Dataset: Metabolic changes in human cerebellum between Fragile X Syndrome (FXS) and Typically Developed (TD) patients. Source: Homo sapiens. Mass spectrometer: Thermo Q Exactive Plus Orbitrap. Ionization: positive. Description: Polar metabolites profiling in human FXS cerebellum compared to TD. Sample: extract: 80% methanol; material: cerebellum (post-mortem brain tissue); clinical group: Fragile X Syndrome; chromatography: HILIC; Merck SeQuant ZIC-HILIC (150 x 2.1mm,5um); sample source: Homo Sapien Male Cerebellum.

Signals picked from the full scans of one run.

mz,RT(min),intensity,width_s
84.064,2.25,2.9e4,10
130.106,2.25,2.4e4,9
150.091,2.25,2.2e4,101
115.095,2.25,2.1e4,7
468.308,2.27,5.7e4,9
358.243,2.27,5.0e4,7
562.343,2.27,4.6e4,12
745.250,2.27,4.1e4,15
516.301,2.27,3.2e4,7
556.442,2.27,2.4e4,23
155.107,2.27,2.4e4,10
414.148,2.30,1.7e5,10
350.211,2.30,1.6e5,7
305.153,2.30,1.6e5,7
267.180,2.30,9.5e4,7
736.927,2.30,8.9e4,10
432.280,2.30,8.2e4,7
330.238,2.30,7.2e4,7
198.185,2.30,6.5e4,10
476.307,2.30,5.2e4,9
186.149,2.30,3.3e4,12
227.164,2.30,2.7e4,6
297.058,2.30,2.5e4,19
153.102,2.30,2.2e4,9
639.611,2.30,2.1e4,10
151.087,2.30,2.1e4,9
203.139,2.32,1.6e5,9
223.154,2.32,1.3e5,7
343.295,2.32,1.2e5,9
388.254,2.32,1.1e5,7
407.232,2.32,8.8e4,9
314.217,2.32,8.3e4,6
193.144,2.32,5.7e4,7
419.286,2.32,5.4e4,6
89.073,2.32,2.3e4,10
137.025,2.32,2.1e4,10
323.109,2.35,9.1e4,6
376.223,2.35,4.3e4,9
184.170,2.35,3.5e4,6
136.087,2.35,3.2e4,16
153.139,2.35,2.7e4,10
773.944,2.35,2.6e4,12
206.083,2.35,2.5e4,10
370.122,2.37,2.8e5,7
344.228,2.37,1.8e5,7
230.175,2.37,1.7e5,7
212.165,2.37,1.6e5,7
297.127,2.37,1.0e5,10
316.223,2.37,9.0e4,9
221.170,2.37,5.2e4,7
271.165,2.37,4.9e4,6
316.176,2.37,3.4e4,19
464.228,2.37,2.7e4,6
258.170,2.37,2.3e4,28
300.202,2.40,2.5e5,6
283.175,2.40,1.4e5,6
184.061,2.40,1.2e5,6
218.085,2.40,1.2e5,7
342.239,2.40,1.2e5,7
346.234,2.40,7.4e4,7
275.106,2.40,6.5e4,6
352.166,2.40,5.0e4,6
216.069,2.40,4.6e4,6
140.071,2.40,4.3e4,10
838.968,2.40,4.3e4,6
204.069,2.40,4.1e4,12
180.102,2.40,4.1e4,25
288.192,2.42,2.6e5,9
238.107,2.42,2.4e5,4
332.218,2.42,2.0e5,7
328.223,2.42,1.9e5,9
256.175,2.42,1.4e5,6
399.261,2.42,1.3e5,6
402.233,2.42,1.3e5,4
548.540,2.42,1.3e5,9
73.026,2.42,1.2e5,7
454.155,2.42,1.2e5,7
566.551,2.42,1.2e5,7
470.298,2.42,1.2e5,6
120.081,2.42,1.2e5,10
198.149,2.42,1.1e5,6
373.244,2.42,1.1e5,7
329.149,2.42,1.0e5,7
209.138,2.42,1.0e5,6
402.212,2.42,1.0e5,4
204.087,2.42,9.9e4,10
385.244,2.42,8.9e4,6
928.006,2.42,8.7e4,6
403.255,2.42,8.7e4,7
936.518,2.42,8.5e4,6
275.160,2.42,8.3e4,6
220.096,2.42,8.1e4,4
116.071,2.42,8.1e4,18
158.118,2.42,7.7e4,15
598.291,2.42,7.7e4,6
269.095,2.42,7.6e4,7
121.029,2.42,7.0e4,9
216.160,2.42,6.9e4,7
281.099,2.42,6.9e4,7
334.113,2.42,6.7e4,7
232.168,2.42,6.7e4,10
336.192,2.42,6.7e4,7
583.198,2.42,6.7e4,12
245.150,2.42,6.5e4,13
486.293,2.42,5.7e4,6
382.244,2.42,5.6e4,6
460.216,2.42,5.5e4,10
890.655,2.42,5.4e4,15
283.165,2.42,5.3e4,12
316.103,2.42,5.3e4,6
500.308,2.42,5.2e4,6
322.176,2.42,4.9e4,7
144.066,2.42,4.7e4,7
186.076,2.42,4.7e4,9
699.245,2.42,4.4e4,6
284.206,2.42,4.2e4,16
756.634,2.42,4.1e4,9
950.533,2.42,3.8e4,7
167.107,2.42,2.7e4,139
933.508,2.45,2.9e5,9
243.134,2.45,1.2e5,10
304.166,2.45,1.1e5,25
186.112,2.45,1.1e5,19
359.229,2.45,1.0e5,9
204.123,2.45,1.0e5,7
190.107,2.45,9.2e4,31
318.202,2.45,9.2e4,10
368.229,2.45,9.1e4,10
948.330,2.45,8.2e4,9
456.282,2.45,7.3e4,7
576.571,2.45,6.4e4,9
150.058,2.45,6.1e4,10
594.581,2.45,5.4e4,9
143.118,2.45,5.2e4,34
728.603,2.45,5.1e4,20
389.239,2.45,5.1e4,7
138.055,2.45,5.1e4,10
246.145,2.45,4.7e4,13
227.176,2.45,3.5e4,10
225.123,2.45,2.4e4,22
126.055,2.45,2.3e4,19
237.123,2.47,2.5e5,63
235.111,2.47,1.0e5,22
286.201,2.47,6.9e4,10
358.207,2.47,6.1e4,7
213.123,2.47,5.9e4,53
942.020,2.47,4.1e4,9
223.119,2.47,3.3e4,18
187.108,2.47,2.9e4,44
126.092,2.49,2.2e5,15
128.107,2.49,7.4e4,29
215.094,2.49,4.4e4,53
536.165,2.49,3.0e4,59
131.997,2.49,2.9e4,26
125.108,2.52,9.9e4,16
212.106,2.52,8.0e4,61
186.149,2.52,3.9e4,25
84.045,2.52,3.3e4,12
103.087,2.52,3.1e4,48
231.134,2.52,3.1e4,44
328.296,2.52,2.9e4,29
146.118,2.52,2.8e4,9
128.071,2.52,2.7e4,66
198.113,2.52,2.5e4,18
87.056,2.52,2.1e4,13
212.103,2.54,6.3e4,23
124.087,2.54,5.8e4,54
149.074,2.54,3.2e4,12
96.064,2.54,2.7e4,35
195.088,2.54,2.7e4,22
141.102,2.54,2.3e4,12
168.123,2.54,2.1e4,22
138.066,2.54,2.0e4,16
212.087,2.57,1.0e5,85
214.180,2.57,2.3e4,28
333.169,2.59,2.4e5,120
200.013,2.59,2.9e4,7
91.095,2.59,2.5e4,48
158.992,2.59,1.9e4,9
124.043,2.62,4.8e4,13
300.194,2.62,3.7e4,116
134.081,2.62,3.1e4,61
82.066,2.62,2.6e4,42
126.066,2.62,2.6e4,13
168.113,2.62,2.5e4,12
219.080,2.64,9.6e4,34
166.053,2.64,4.3e4,10
150.113,2.64,3.3e4,29
314.181,2.64,3.2e4,10
173.129,2.64,3.1e4,25
212.118,2.64,2.6e4,40
246.134,2.64,1.6e4,9
110.060,2.66,9.7e4,13
122.097,2.66,3.0e4,34
156.102,2.66,2.7e4,67
219.174,2.66,2.1e4,18
156.077,2.66,1.9e4,15
146.165,2.66,1.8e4,23
146.980,2.69,2.5e5,26
162.058,2.69,8.1e4,29
